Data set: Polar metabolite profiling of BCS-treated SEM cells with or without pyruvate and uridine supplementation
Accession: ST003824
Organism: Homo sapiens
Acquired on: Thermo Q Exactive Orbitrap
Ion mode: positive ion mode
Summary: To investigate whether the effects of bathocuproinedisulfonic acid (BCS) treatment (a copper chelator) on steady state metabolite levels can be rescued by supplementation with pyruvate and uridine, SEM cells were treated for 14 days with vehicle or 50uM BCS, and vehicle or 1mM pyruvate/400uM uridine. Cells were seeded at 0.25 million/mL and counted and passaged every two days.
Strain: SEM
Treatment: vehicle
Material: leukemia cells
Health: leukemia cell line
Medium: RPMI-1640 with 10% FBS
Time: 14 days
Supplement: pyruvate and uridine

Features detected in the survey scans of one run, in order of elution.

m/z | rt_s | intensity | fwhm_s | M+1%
375.006 | 395 | 1.5e5 | 29 | -
282.119 | 395 | 1.0e5 | 15 | -
170.117 | 395 | 9.3e4 | 67 | -
388.985 | 395 | 8.6e4 | 27 | -
373.278 | 395 | 7.1e4 | 23 | -
196.060 | 395 | 4.6e4 | 26 | -
386.987 | 395 | 4.5e4 | 9 | -
218.174 | 395 | 3.8e4 | 8 | -
631.046 | 395 | 3.6e4 | 17 | -
232.081 | 397 | 2.3e5 | 27 | -
178.122 | 398 | 4.3e5 | 27 | -
90.091 | 398 | 2.9e5 | 18 | -
115.050 | 398 | 4.6e4 | 38 | -
424.943 | 398 | 4.5e4 | 26 | -
216.122 | 398 | 3.7e4 | 14 | -
216.159 | 398 | 3.6e4 | 20 | -
788.936 | 398 | 3.6e4 | 12 | -
320.022 | 400 | 6.0e4 | 20 | -
189.993 | 400 | 5.5e4 | 32 | -
390.980 | 400 | 4.4e4 | 33 | -
191.102 | 400 | 4.2e4 | 27 | -
359.011 | 401 | 2.3e5 | 36 | 16
203.175 | 401 | 1.3e5 | 20 | -
372.990 | 401 | 8.8e4 | 39 | -
174.148 | 401 | 3.7e4 | 12 | -
166.107 | 401 | 3.7e4 | 15 | -
212.102 | 403 | 2.2e5 | 17 | -
408.969 | 403 | 1.7e5 | 41 | -
124.024 | 403 | 7.9e4 | 15 | -
150.112 | 403 | 4.0e4 | 17 | -
146.044 | 404 | 8.4e4 | 38 | -
209.076 | 404 | 6.1e4 | 62 | -
136.075 | 404 | 3.7e4 | 33 | -
145.072 | 406 | 1.0e5 | 14 | -
204.134 | 406 | 7.9e4 | 17 | -
194.092 | 406 | 4.6e4 | 17 | -
205.104 | 408 | 2.6e5 | 14 | -
173.164 | 408 | 1.6e5 | 15 | -
304.050 | 408 | 1.6e5 | 32 | -
133.072 | 408 | 1.1e5 | 14 | -
